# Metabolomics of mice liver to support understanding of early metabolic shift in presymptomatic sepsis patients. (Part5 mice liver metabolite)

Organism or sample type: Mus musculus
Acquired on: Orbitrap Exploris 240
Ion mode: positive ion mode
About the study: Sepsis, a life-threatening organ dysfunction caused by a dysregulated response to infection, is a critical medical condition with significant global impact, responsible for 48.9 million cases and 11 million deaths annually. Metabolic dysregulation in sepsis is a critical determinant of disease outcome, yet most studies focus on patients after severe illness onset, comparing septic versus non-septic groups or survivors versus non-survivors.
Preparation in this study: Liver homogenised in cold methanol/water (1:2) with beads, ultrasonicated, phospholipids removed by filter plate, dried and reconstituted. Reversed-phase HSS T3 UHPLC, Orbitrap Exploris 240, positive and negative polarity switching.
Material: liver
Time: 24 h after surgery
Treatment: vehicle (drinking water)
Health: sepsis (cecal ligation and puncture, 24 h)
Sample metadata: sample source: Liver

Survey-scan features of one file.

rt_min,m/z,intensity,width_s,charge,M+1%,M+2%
6.69,752.401,1.1e6,3,3,107,-
6.69,267.168,1.1e6,3,-,-,-
6.70,659.860,3.4e6,3,2,71,-
6.70,360.195,3.1e6,3,-,-,-
6.70,224.084,2.4e6,3,1,15,34
6.70,332.218,1.7e6,3,-,-,-
6.70,221.111,1.7e6,3,-,-,-
6.70,263.139,1.3e6,3,1,15,-
6.72,247.165,2.5e6,3,1,10,-
6.72,520.333,1.8e6,3,1,26,-
6.75,720.377,2.3e6,3,2,71,-
6.75,525.298,1.7e6,3,2,60,-
6.76,251.139,5.7e6,3,1,15,-
6.76,518.291,2.5e6,3,2,58,-
6.76,273.121,1.7e6,3,-,-,-
6.77,279.170,6.4e6,3,1,16,-
6.77,508.729,4.7e6,3,2,58,-
6.78,281.150,1.9e6,3,1,15,-
6.78,564.359,1.5e6,3,1,27,46
6.80,666.867,1.7e6,3,2,71,-
6.81,277.157,2.1e6,3,1,12,-
6.82,559.984,2.6e6,3,3,96,-
6.83,170.118,3.6e6,3,1,9,-
6.84,279.170,7.8e6,4,1,16,2
6.84,210.110,1.8e6,3,1,11,-
6.84,631.817,1.1e6,3,2,72,-
6.87,172.133,2.1e6,5,1,10,-
6.89,582.659,2.3e6,3,3,95,-
6.89,594.807,1.2e6,3,2,68,-
6.90,159.065,5.1e6,3,1,8,-
6.90,236.113,3.9e6,3,1,10,-
6.90,267.132,2.2e6,3,1,11,-
6.90,200.128,1.5e6,3,-,-,-
6.90,359.229,1.2e6,3,-,-,-
6.91,456.718,1.2e6,4,2,58,-
6.92,245.186,1.8e7,3,1,13,-
6.92,217.107,4.8e6,3,1,11,-
6.92,267.168,2.9e6,3,1,11,-
6.92,313.155,1.7e6,3,-,-,-
6.92,146.118,1.2e6,3,-,-,-
6.93,502.785,3.3e6,3,2,48,-
6.93,342.239,2.5e6,3,-,-,-
6.93,537.293,2.2e6,3,2,65,-
6.93,318.181,1.3e6,3,-,-,-
6.94,492.237,1.6e6,3,2,54,-
6.94,530.301,1.6e6,3,1,26,-
6.96,539.645,1.5e6,3,3,93,-
6.96,808.964,1.3e6,3,2,84,-
6.97,279.170,9.3e6,3,1,15,-
6.97,301.152,1.9e6,3,-,-,-
6.97,681.355,1.5e6,3,3,111,-
7.00,826.852,2.4e6,3,-,-,-
7.00,826.935,2.3e6,3,-,-,-
7.00,763.325,1.9e6,3,-,-,-
7.00,763.402,1.8e6,3,-,-,-
7.00,826.769,1.8e6,3,3,87,-
7.00,763.249,1.6e6,3,-,-,-
7.00,763.556,1.4e6,3,-,-,-
7.00,763.479,1.4e6,4,-,-,-
7.00,618.349,1.4e6,3,2,50,-
7.00,618.599,1.3e6,3,-,-,-
7.00,826.686,1.2e6,3,3,168,-
7.00,320.207,1.2e6,3,-,-,-
7.00,902.019,1.1e6,3,-,-,-
7.00,901.837,1.1e6,3,-,-,-
7.01,318.181,1.6e6,3,-,-,-
7.02,585.372,1.2e6,3,-,-,-
7.03,636.090,2.0e6,3,2,39,-
7.03,635.840,1.2e6,3,2,120,-
7.04,277.158,3.1e6,3,1,14,-
7.08,658.190,2.3e6,3,-,-,-
7.08,376.227,2.2e6,3,1,19,-
7.08,658.391,2.2e6,3,-,-,-
7.08,658.591,1.4e6,3,-,-,-
7.08,657.989,1.4e6,3,-,-,-
7.09,540.304,3.7e6,3,2,70,-
7.09,822.485,3.3e6,3,2,62,-
7.09,822.235,2.0e6,3,2,158,-
7.09,506.830,1.3e6,3,2,52,-
7.11,544.317,4.6e6,3,1,28,-
7.11,473.280,2.2e6,3,1,24,-
7.11,241.204,2.1e6,3,2,30,-
7.12,259.202,6.8e6,5,1,13,-
7.12,281.184,1.5e6,5,1,11,-
7.13,159.065,2.3e6,5,1,9,-
7.13,717.761,1.3e6,3,-,-,-
7.14,352.160,2.5e7,3,1,14,3
7.14,275.113,1.3e7,3,1,12,-
7.14,357.116,4.7e6,3,1,15,-
7.18,209.201,6.8e6,3,1,13,-
7.18,358.270,3.3e6,3,1,20,-
7.18,799.962,1.1e6,3,-,-,-
7.19,799.627,1.7e6,3,-,-,-
7.19,799.460,1.3e6,3,3,130,-
7.20,588.830,2.2e6,3,2,63,-
7.21,251.185,2.0e6,5,1,13,-
7.21,857.986,1.4e6,3,2,57,-
7.21,686.590,1.4e6,4,-,-,-
7.21,686.791,1.3e6,3,-,-,-
7.22,293.186,6.3e6,3,1,17,-
7.22,218.211,4.1e6,3,1,14,-
7.22,315.168,1.5e6,3,-,-,-
7.24,183.078,3.1e6,3,-,-,-
7.24,827.978,1.9e6,3,-,-,-
7.24,827.812,1.5e6,3,3,148,-
7.24,709.983,1.4e6,3,-,-,-
7.24,828.312,1.3e6,3,-,-,-
7.24,177.112,1.2e6,3,-,-,-
7.24,155.047,1.2e6,3,-,-,-
7.24,103.039,1.1e6,3,-,-,-
7.27,161.096,3.6e6,3,-,-,-
7.29,231.207,1.9e6,3,-,-,-
7.29,211.094,1.5e6,3,-,-,-
7.30,367.238,2.3e6,3,-,-,-
7.32,163.133,1.4e7,3,1,8,-
7.32,107.070,6.0e6,3,-,-,-
7.32,89.060,4.2e6,3,-,-,-
7.32,227.125,1.9e6,3,-,-,-
7.32,172.133,1.8e6,3,-,-,-
7.32,101.096,1.5e6,3,-,-,-
7.37,783.568,1.4e6,4,-,-,-
7.38,171.149,2.6e7,3,1,10,-
7.38,255.207,2.4e6,3,-,-,-
7.39,200.165,5.3e6,3,-,-,-
7.39,322.210,3.9e6,3,-,-,-
7.39,300.228,3.4e6,3,-,-,-
7.39,254.173,2.4e6,3,-,-,-
7.39,183.138,1.1e6,3,-,-,-
7.41,805.067,1.5e6,4,-,-,-
7.41,774.800,1.5e6,3,-,-,-
7.41,774.673,1.1e6,3,-,-,-
7.43,350.181,1.9e6,3,-,-,-
7.48,202.078,2.5e6,12,-,-,-
7.48,309.227,1.2e6,5,-,-,-
7.48,857.450,1.1e6,5,-,-,-
7.49,783.612,2.2e6,3,-,-,-
7.50,770.837,4.4e6,3,-,-,-
7.50,771.036,4.2e6,3,-,-,-
7.50,771.237,3.5e6,2,-,-,-
7.50,642.698,2.7e6,3,-,-,-
7.50,642.531,2.6e6,3,3,83,-
7.50,771.437,2.3e6,4,-,-,-
7.50,770.634,1.8e6,3,1,67,-
7.50,642.364,1.1e6,3,-,-,-
7.54,187.126,9.6e6,3,1,10,-
7.55,240.079,1.7e6,3,-,-,-
7.55,212.164,1.2e6,2,-,-,-
7.56,214.090,4.6e6,3,1,10,-
7.59,364.197,7.0e6,3,1,18,-
7.59,369.152,3.6e6,3,-,-,-
7.59,287.149,2.0e6,3,-,-,-
7.59,214.180,2.0e6,3,-,-,-
7.62,203.128,1.2e6,3,-,-,-
7.64,246.243,5.7e6,3,1,14,-
7.65,683.545,4.9e6,3,-,-,-
7.65,683.378,3.8e6,3,3,105,-
7.65,820.254,3.4e6,3,-,-,-
7.65,819.853,2.8e6,3,-,-,-
7.65,87.044,2.4e6,3,-,-,-
7.65,683.879,2.4e6,3,-,-,-
7.65,683.211,1.9e6,3,-,-,-
7.65,820.453,1.9e6,3,-,-,-
7.65,205.143,1.2e6,3,-,-,-
7.65,381.254,1.2e6,3,-,-,-
7.66,820.052,3.9e6,3,-,-,-
7.67,332.161,2.3e6,3,-,-,-
7.67,257.222,1.2e6,3,-,-,-
7.71,259.238,1.5e6,3,-,-,-
7.72,226.180,1.3e7,3,1,13,-
7.72,244.191,5.1e6,3,-,-,-
7.72,266.173,2.9e6,3,-,-,-
7.73,251.128,1.7e6,4,-,-,-
7.73,299.062,1.1e6,4,-,-,-
7.74,233.117,2.0e6,4,-,-,-
7.74,495.224,1.2e6,3,-,-,-
7.74,378.212,1.2e6,3,-,-,-
7.75,282.204,2.0e7,3,1,16,-
7.75,193.159,5.3e6,3,1,14,-
7.75,175.148,3.4e6,3,-,-,-
7.75,229.180,2.7e6,4,1,14,-
7.75,298.178,1.5e6,3,-,-,-
7.76,228.196,6.8e7,3,1,14,1
7.76,250.178,2.2e7,4,1,13,-
7.76,163.112,1.3e7,3,1,12,-
7.76,211.169,5.8e6,3,1,13,-
7.76,266.152,2.3e6,4,1,18,-
7.76,135.080,2.1e6,3,-,-,-
7.76,243.195,1.2e6,3,-,-,-
7.80,87.080,2.3e7,8,-,-,-
7.83,223.064,1.8e7,3,-,-,-
7.83,263.056,3.3e6,3,-,-,-
7.83,224.062,2.3e6,3,-,-,-
7.83,448.218,1.9e6,3,-,-,-
7.83,225.060,1.9e6,3,-,-,-
7.86,158.154,5.0e6,3,1,8,-
7.88,327.008,1.9e7,3,1,10,93
7.88,251.000,6.0e6,3,-,-,-
7.88,331.002,5.6e6,3,1,11,11
7.88,252.997,3.9e6,3,-,-,-
7.88,174.992,1.7e6,3,-,-,-
7.88,534.255,1.3e6,3,-,-,-
7.89,73.065,8.4e6,145,-,-,-
7.90,393.286,5.6e6,3,1,26,-
7.90,376.259,2.0e6,3,-,-,-
7.95,360.324,2.9e6,19,-,-,-
7.97,239.162,5.6e6,3,1,15,-
7.97,83.086,5.0e6,3,-,-,-
7.97,199.169,4.2e6,3,1,14,-
7.97,339.345,2.3e6,20,-,-,-
7.97,225.149,1.4e6,3,-,-,-
7.97,81.070,1.3e6,3,-,-,-
7.97,139.148,1.3e6,3,-,-,-
7.99,72.081,5.2e6,94,-,-,-
8.00,338.342,9.4e6,20,-,-,-
8.00,209.154,1.3e6,3,-,-,-
8.01,225.196,1.3e6,3,-,-,-
8.02,274.274,3.3e7,3,1,17,1
8.05,87.080,3.1e7,16,-,-,-
8.07,101.096,4.9e6,8,-,-,-
8.08,415.212,8.5e6,3,1,27,5
8.08,432.238,5.2e6,3,1,27,-
8.08,249.206,1.6e6,4,1,13,-
8.08,302.269,1.4e6,3,-,-,-
8.11,485.811,1.3e6,4,-,-,-
8.12,287.269,9.5e6,3,1,17,-
8.13,87.080,2.8e7,7,-,-,-
8.13,288.290,3.3e6,3,1,18,-
8.13,231.159,3.0e6,3,1,14,-
8.13,171.102,1.9e6,3,-,-,-
8.15,227.164,2.0e6,4,1,17,-
8.15,209.154,1.5e6,4,1,12,-
8.16,101.096,6.0e6,9,-,-,-
8.16,256.227,2.9e6,4,1,15,-
8.16,191.143,2.6e6,3,1,16,-
8.16,278.209,1.3e6,4,1,16,-
8.16,221.117,1.1e6,3,-,-,-
8.17,172.170,2.0e6,3,1,12,-
8.19,87.080,2.7e7,3,-,-,-
8.21,279.102,1.4e7,3,1,20,2
8.21,251.070,3.2e6,3,1,16,-
8.21,347.125,1.3e6,5,1,26,-
8.25,325.143,5.4e6,3,1,21,-
8.27,557.850,1.1e6,3,2,46,-
8.28,101.096,6.1e6,32,-,-,-
8.28,223.064,5.0e6,3,-,-,-
8.28,297.082,2.2e6,3,-,-,-
8.28,491.309,1.5e6,3,-,-,-
8.28,469.296,1.2e6,3,-,-,-
8.29,288.290,1.5e6,3,1,18,-
8.33,601.374,2.7e6,3,2,70,-
8.33,623.387,2.3e6,3,2,65,-
8.33,645.401,1.5e6,3,2,64,-
8.34,87.080,2.6e7,6,-,-,-
8.34,557.348,3.7e6,3,2,59,-
8.34,579.361,3.1e6,4,2,66,-
8.35,535.335,3.8e6,3,2,64,-
8.35,491.309,3.3e6,3,2,56,-
8.35,513.322,3.3e6,4,2,66,-
8.35,327.078,2.6e6,3,1,18,-
8.36,469.296,2.9e6,3,2,52,-
8.36,447.283,2.4e6,3,2,48,-
8.36,294.206,1.1e6,3,-,-,-
8.38,700.427,2.1e6,3,1,35,10
8.38,744.453,2.0e6,3,1,43,-
8.38,788.479,1.6e6,4,1,48,16
8.38,231.159,1.6e6,3,1,14,-
8.38,425.270,1.5e6,3,2,47,-
8.38,832.505,1.2e6,3,1,48,-
8.39,656.401,2.0e6,3,1,36,-
8.39,612.374,1.7e6,3,1,32,-
8.39,568.348,1.2e6,3,1,34,-
8.40,309.206,1.9e6,3,1,19,-
8.41,345.275,3.1e6,3,1,19,-
8.44,239.164,1.7e6,3,1,15,-
8.47,324.274,2.9e6,3,1,17,-
8.50,343.295,3.2e6,3,1,19,-
8.51,87.080,2.5e7,10,-,-,-
8.52,299.162,3.2e6,3,1,17,-
8.52,161.096,3.0e6,3,1,13,-
8.52,277.180,2.7e6,3,1,16,-
8.52,203.107,1.6e6,3,1,14,-
8.52,221.117,1.2e6,5,1,12,-
8.53,354.285,2.0e6,4,1,17,-
8.62,235.169,1.1e6,4,1,16,-
8.63,302.305,3.8e6,3,1,19,-
8.66,171.102,3.1e6,3,1,9,-
8.67,245.175,6.3e6,3,1,14,-
8.67,115.039,4.7e6,3,1,4,-
8.70,189.073,1.3e6,78,-,-,-
8.77,249.185,3.2e6,4,1,19,-
8.80,87.080,2.8e7,14,-,-,-
8.80,435.302,1.1e7,4,1,25,4
8.80,429.340,1.9e6,3,-,-,-
8.80,540.269,1.8e6,3,1,34,-
8.81,430.346,2.2e8,3,1,28,5
8.81,842.659,8.1e7,3,1,55,16
8.81,377.299,2.4e7,4,1,26,4
8.81,825.632,2.1e7,3,1,55,18
8.81,847.614,1.2e7,3,1,52,18
8.81,359.288,7.0e6,3,1,26,-
8.81,395.309,5.2e6,3,1,25,-
8.81,358.282,4.7e6,3,-,-,-
8.81,93.630,3.6e6,3,-,-,-
8.81,315.301,1.6e6,3,1,22,-
8.81,841.653,1.6e6,3,-,-,-
8.81,467.239,1.2e6,4,1,27,-
8.82,101.096,5.2e6,9,-,-,-
8.82,202.078,2.3e6,5,1,11,-
8.82,783.553,1.2e6,3,1,49,-
8.83,310.310,1.2e6,13,-,-,-
8.85,371.240,1.6e7,3,1,19,3
8.85,331.248,1.1e7,3,1,19,3
8.85,257.211,1.1e6,3,1,13,-
8.86,313.143,7.7e6,3,1,21,-
8.86,205.086,5.3e6,4,1,12,-
8.86,91.054,3.5e6,4,1,8,-
8.86,335.125,1.4e6,3,1,20,-
8.87,149.023,7.6e6,5,1,8,-
8.88,279.159,6.9e6,3,1,17,-
8.88,244.227,6.2e6,3,1,13,-
8.88,163.039,1.7e6,5,-,-,-
8.88,266.209,1.3e6,3,1,12,-
8.92,259.190,4.8e6,3,1,16,-
8.92,361.222,1.8e6,4,1,21,-
8.93,389.112,2.4e6,3,1,35,19
8.93,297.082,2.2e6,3,-,-,-
8.95,200.201,1.1e7,3,1,13,-
8.95,222.183,1.3e6,3,-,-,-
8.97,87.080,2.6e7,3,-,-,-
8.98,149.023,1.6e7,4,1,9,-
8.98,279.159,1.3e7,4,1,18,2
8.98,205.086,1.3e7,4,1,13,-
8.98,163.039,4.4e6,4,1,10,-
8.98,301.141,3.3e6,3,1,18,-
9.00,185.117,2.1e6,4,1,11,-
9.04,271.227,1.3e6,5,1,16,-
9.05,297.204,2.9e6,3,1,16,-
9.07,257.211,4.3e6,5,1,14,-
9.07,191.086,2.1e6,4,1,17,-
9.08,87.080,2.8e7,16,-,-,-
9.08,349.258,1.4e7,5,1,19,3
9.08,366.285,1.1e7,5,1,20,3
9.09,371.240,6.6e7,5,1,21,3
9.09,331.248,3.8e7,5,1,20,3
9.09,101.096,5.6e6,24,-,-,-
9.09,387.214,4.0e6,5,1,21,5
9.09,380.301,2.4e6,5,1,19,-
9.12,200.201,1.2e6,5,-,-,-
9.14,416.367,1.5e6,4,1,26,-
9.18,440.268,2.6e6,4,1,22,-
9.19,336.311,2.1e6,4,1,21,-
9.19,443.205,2.0e6,4,1,22,-
9.19,421.223,1.2e6,4,1,21,-
9.20,291.253,1.2e6,5,1,21,-
9.20,787.982,1.2e6,10,-,-,-
9.22,273.185,1.3e6,4,1,22,-
9.23,746.510,1.2e6,12,-,-,-
9.25,746.457,1.3e6,7,-,-,-
9.26,297.204,4.5e7,4,1,16,2
9.26,257.211,2.7e7,3,1,16,1
9.26,275.222,2.0e7,3,1,18,2
9.26,72.081,5.6e6,52,-,-,-
9.26,399.235,3.5e6,5,1,23,-
9.26,571.418,2.7e6,3,1,29,-
9.26,313.178,2.1e6,5,1,17,-
9.26,183.174,2.1e6,4,1,13,-
9.26,359.243,2.0e6,4,1,19,-
9.26,292.248,1.6e6,3,-,-,-
9.26,834.334,1.2e6,4,-,-,-
9.26,834.274,1.2e6,5,-,-,-
9.26,394.280,1.1e6,5,1,24,-
9.27,460.294,3.2e6,4,1,24,-
9.27,380.337,3.1e6,4,1,23,-
9.27,787.871,1.3e6,4,-,-,-
9.27,487.231,1.2e6,4,1,21,-
9.27,465.249,1.1e6,4,-,-,-
9.28,251.201,3.9e6,4,1,19,-
9.28,746.668,1.2e6,5,1,28,-
9.35,424.363,3.8e6,4,1,27,-
9.35,504.320,3.2e6,4,1,28,-
9.40,87.080,2.8e7,4,-,-,-
9.40,381.298,9.0e6,10,1,23,-
9.42,359.316,5.5e6,10,1,25,3
9.42,468.389,4.3e6,4,1,25,4
9.42,427.267,2.6e6,7,1,25,-
9.42,548.346,1.7e6,4,1,25,-
9.42,341.305,1.7e6,10,1,22,-
9.42,422.311,1.7e6,5,1,24,-
9.43,376.342,1.8e6,10,1,24,-
9.45,101.096,5.4e6,9,-,-,-
9.46,371.327,1.2e6,4,1,20,-
9.48,512.416,3.1e6,4,1,29,5
9.48,592.373,1.6e6,4,1,25,-
9.50,87.080,2.9e7,7,-,-,-
9.50,609.380,1.3e6,8,2,84,-
9.51,485.811,2.1e6,3,-,-,-
9.51,503.822,1.2e6,3,-,-,-
9.52,587.366,1.8e6,7,2,75,-
9.54,565.353,2.0e6,8,2,71,-
9.54,556.442,1.5e6,4,1,29,-
